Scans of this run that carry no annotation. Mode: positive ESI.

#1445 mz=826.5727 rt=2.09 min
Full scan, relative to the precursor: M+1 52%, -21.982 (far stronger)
86.1004:3 146.9794:2 184.0798:11 186.0873:3 333.7307:2 425.8766:2 452.4175:3 460.0391:2 478.3427:2 495.7009:2 550.3568:2 551.3430:2 614.3217:2 643.5054:5 672.3967:2 673.5670:3 681.3217:2 685.5726:2 741.5545:2 767.4875:17 814.6464:23 826.5831:100

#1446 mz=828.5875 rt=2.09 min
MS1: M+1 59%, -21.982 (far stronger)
86.1069:1 91.9122:1 149.1152:1 158.8875:1 182.0566:1 184.0798:5 292.3575:1 320.0008:1 387.9359:1 417.2404:1 462.3509:1 478.3458:1 487.2328:1 503.3271:1 504.3618:1 645.5070:4 748.5707:1 767.4991:1 769.4977:16 810.5881:1 826.5831:6 828.5884:100

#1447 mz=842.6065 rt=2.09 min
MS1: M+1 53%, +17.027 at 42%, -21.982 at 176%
86.0938:3 90.9085:3 91.0587:3 95.0825:3 172.8595:3 184.0855:8 241.0040:3 244.1252:3 265.9008:3 271.2440:3 289.0197:3 301.2234:3 339.0120:3 415.3393:8 645.5142:6 701.5836:100 769.5173:17 783.4744:8 824.6085:6 828.5803:72 829.5596:6 842.6078:64

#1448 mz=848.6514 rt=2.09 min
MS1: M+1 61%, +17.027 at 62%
82.8762:2 153.1023:2 155.8025:2 184.0817:32 185.7979:2 217.8449:2 249.1019:2 261.3009:2 381.9690:2 401.3475:2 413.3196:2 415.3135:2 443.4232:2 505.5904:2 548.8511:2 575.5101:2 662.0110:4 701.5761:15 789.5125:4 842.5467:7 842.6487:6 848.6440:100

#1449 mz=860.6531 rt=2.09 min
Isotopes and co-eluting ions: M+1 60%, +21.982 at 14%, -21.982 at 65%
86.0965:1 100.9732:1 109.9908:1 184.0798:38 184.9465:1 185.0745:1 217.1133:1 223.8345:1 227.9427:1 228.2781:1 262.0511:4 264.1209:2 304.7926:1 348.3232:1 373.3280:1 426.9068:1 488.7758:1 802.5616:2 830.5637:2 848.6440:12 858.0165:2 860.6573:100

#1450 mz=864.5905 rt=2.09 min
104.1111:3 105.1086:3 125.0052:3 132.0839:3 184.0817:100 185.0784:15 186.0777:3 216.9663:3 259.9215:3 262.0534:12 278.6895:3 408.4483:3 427.7929:3 498.0943:3 536.1865:3 540.4449:3 560.3154:3 723.5668:9 747.5291:6 804.5695:6 846.5696:6 860.6573:70

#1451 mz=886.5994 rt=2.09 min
74.9742:5 184.0798:37 185.0726:5 199.8385:5 248.9023:5 262.0579:14 424.6825:5 485.9556:5 501.7488:5 502.2589:5 505.1797:5 573.9164:5 632.5577:5 663.6573:5 703.5541:5 734.2095:5 749.7247:5 780.5661:5 790.5671:5 801.5586:14 806.6118:10 864.6694:100

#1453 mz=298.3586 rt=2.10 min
61.0145:3 66.9587:3 74.1029:5 75.0313:3 102.8542:3 103.0239:3 136.0638:100 149.0651:3 174.0938:3 175.2211:2 175.8300:2 176.1936:2 176.8172:2 177.9590:2 178.1709:2 178.9183:2 179.1082:2 181.0847:2 182.0638:2 206.0907:3 233.9048:3 239.9400:3

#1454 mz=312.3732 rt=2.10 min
52.9700:15 60.0871:15 69.0446:15 74.1005:15 87.0299:15 89.0447:15 95.0877:15 103.0581:15 114.0541:15 120.0689:15 129.1204:15 136.0655:46 149.0325:15 150.0534:15 186.0026:15 232.1092:31 250.1205:15 266.1868:15 270.8201:15 278.1121:15 298.3587:61 312.3734:100

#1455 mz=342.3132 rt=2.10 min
69.0738:6 79.0573:6 82.8876:6 83.0847:6 87.0456:12 99.0559:12 100.0782:6 102.0604:6 123.0625:6 124.1171:12 147.1103:6 151.8110:6 205.1254:6 237.1530:6 241.2217:6 243.0938:6 252.0290:6 282.2854:100 286.8871:6 296.3062:6 312.3783:18 324.2629:6

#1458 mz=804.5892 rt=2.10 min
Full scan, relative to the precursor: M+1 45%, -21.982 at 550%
184.0813:42 621.5275:1 663.5582:1 745.5154:3 796.6228:4 804.5917:100

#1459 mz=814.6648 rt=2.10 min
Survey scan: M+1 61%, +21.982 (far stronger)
184.0794:60 185.0837:3 621.5064:3 673.5474:6 745.4962:4 755.5102:2 796.5316:2 804.5917:100 814.6527:67

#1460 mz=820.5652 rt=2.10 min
63.9065:4 86.1028:9 152.8239:4 184.0756:96 186.0812:4 265.9117:4 293.0157:4 304.7625:4 321.9590:4 339.3012:4 459.7397:4 538.3027:4 575.5055:4 600.0771:4 622.5229:4 637.4720:9 674.9122:9 679.5899:72 761.4901:50 793.4962:9 802.5838:9 814.6447:100

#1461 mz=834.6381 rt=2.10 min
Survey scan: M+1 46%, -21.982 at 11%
184.0794:42 834.6374:100

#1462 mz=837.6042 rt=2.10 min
184.0794:44 185.0818:6 834.6415:100

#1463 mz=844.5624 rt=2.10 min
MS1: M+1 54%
184.0775:16 654.5278:4 703.6011:17 785.4999:9 837.6568:100 844.5613:28

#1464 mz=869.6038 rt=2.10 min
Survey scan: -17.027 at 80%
49.0550:20 113.0269:20 136.0392:20 145.9756:20 174.8381:20 184.0794:80 185.1411:20 228.7493:20 279.0386:20 291.2238:20 368.2154:20 387.3789:20 423.6743:20 438.4203:20 616.9461:20 643.3187:20 649.1349:20 703.5601:60 728.5905:40 785.4881:40 844.5776:100 851.6048:40

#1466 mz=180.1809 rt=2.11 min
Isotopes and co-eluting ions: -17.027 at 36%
41.0262:25 45.0372:75 55.0573:50 57.0713:50 67.0461:25 70.0385:25 77.0410:25 79.0623:25 81.0730:50 81.9587:25 83.0847:25 84.0869:50 84.9059:25 89.0633:25 95.0631:25 97.9971:25 107.0553:100 111.0351:25 112.0682:75 119.0624:25 124.1203:25 137.0656:50

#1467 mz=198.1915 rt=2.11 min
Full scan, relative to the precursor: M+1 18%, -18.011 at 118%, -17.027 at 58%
44.0496:50 55.0552:100 56.0503:50 69.0727:50 83.0860:100 84.0843:100 86.0637:50 94.9905:50 97.9957:50 98.9818:100 109.0933:50 110.0643:50 125.8927:43 126.9118:43 128.0781:43 129.8272:43 136.0425:43 137.0706:43 152.0899:50 153.1907:50 159.0201:50 183.1082:50

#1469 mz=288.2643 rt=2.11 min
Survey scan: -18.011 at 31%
44.0487:40 45.0354:20 57.0713:60 60.0457:60 62.0607:40 70.0467:20 70.9553:20 71.0844:20 83.0847:20 85.1094:20 88.0792:40 95.0905:20 102.0846:20 106.0876:20 108.0624:20 122.1382:20 153.8420:20 160.0425:20 212.2533:40 227.2087:40 230.2587:100 252.2454:40

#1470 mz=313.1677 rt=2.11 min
71.0891:5 91.0571:16 93.0690:5 103.0524:5 109.1007:11 119.0348:11 120.0843:100 136.0687:27 140.8160:5 149.0274:11 150.0172:5 157.0907:5 160.0425:5 205.8305:5 223.0505:5 232.0022:5 248.0865:5 250.0939:5 252.2253:5 254.0925:5 273.3213:5 291.2765:5

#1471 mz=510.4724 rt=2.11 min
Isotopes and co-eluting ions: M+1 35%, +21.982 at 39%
43.9871:16 85.0303:63 95.8842:16 117.0772:16 143.8726:16 155.0191:16 163.1026:16 189.8421:16 192.9823:16 206.1936:16 212.1959:16 222.2431:16 283.7418:32 301.3691:16 332.8859:16 338.2923:16 339.3115:48 341.2325:16 353.2737:16 358.4034:16 411.3582:16 510.4674:100

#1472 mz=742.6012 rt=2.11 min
86.0976:7 119.0010:4 162.9590:4 173.9603:4 184.0813:100 219.8132:4 297.9365:4 327.8232:4 337.2695:4 339.2986:4 352.6717:4 372.9281:4 381.2681:4 381.9627:4 396.8182:4 437.1030:4 510.4611:11 601.5412:76 669.4540:7 683.4348:15 724.5182:7 742.5943:72

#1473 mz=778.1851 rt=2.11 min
184.0813:100 637.5358:2

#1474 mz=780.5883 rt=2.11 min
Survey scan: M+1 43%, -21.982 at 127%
184.0813:55 778.5750:4 780.5919:100

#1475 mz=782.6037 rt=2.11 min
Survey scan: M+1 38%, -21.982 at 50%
184.0813:62 780.5880:18 782.6036:100

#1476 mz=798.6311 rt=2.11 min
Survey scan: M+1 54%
184.0813:34 782.6036:100 798.6272:13

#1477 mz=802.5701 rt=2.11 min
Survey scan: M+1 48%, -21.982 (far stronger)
60.0839:1 86.1015:2 101.9058:1 146.9825:2 157.0907:1 184.0813:21 185.0818:3 186.0793:1 203.8814:1 271.8410:1 392.1233:1 415.7767:1 438.1173:1 619.4969:5 704.5632:2 739.4572:3 743.4946:18 759.4245:2 780.5841:2 784.5706:2 798.6272:14 802.5758:100

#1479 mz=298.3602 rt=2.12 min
61.0144:11 69.0422:4 71.0867:4 74.1016:4 75.0312:8 95.0767:4 97.0283:4 99.8603:4 111.9357:4 119.0362:4 136.0702:100 151.1207:4 192.0616:3 195.1120:3 196.8098:3 197.2339:3 199.1729:3 199.9432:3 201.1253:3 254.1817:4 267.8422:4 298.3632:70

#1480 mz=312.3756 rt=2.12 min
49.9329:10 57.0702:21 60.0827:21 78.9223:10 81.0717:10 85.1002:10 110.0406:10 120.0826:10 123.0780:10 136.0702:21 150.0549:10 153.9481:10 155.0889:10 164.0442:10 221.8073:10 221.9496:10 223.2034:10 225.0718:10 232.0961:10 285.1351:21 298.3681:21 312.3755:100

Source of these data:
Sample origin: Homo sapiens
Mass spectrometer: ABI Sciex 6600 TripleTOF
Study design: Untargeted metabolomics of MCF-7 breast cancer cells comparing control cells with YEATS4 knockdown cells. The study tests how this histone crotonylation reader affects fatty acid metabolism. Pooled QC samples were also run.
Genotype: YEATS7 knockdown
Strain: MCF-7
Material: breast cancer cells
Sample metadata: chromatography: Reversed phase; ACQUITY UPLC BEH Amide (100 x 2.1mm,1.7um)
Title: Untargeted metabolomic profile in control and YEATS4 knockdown MCF-7 cells
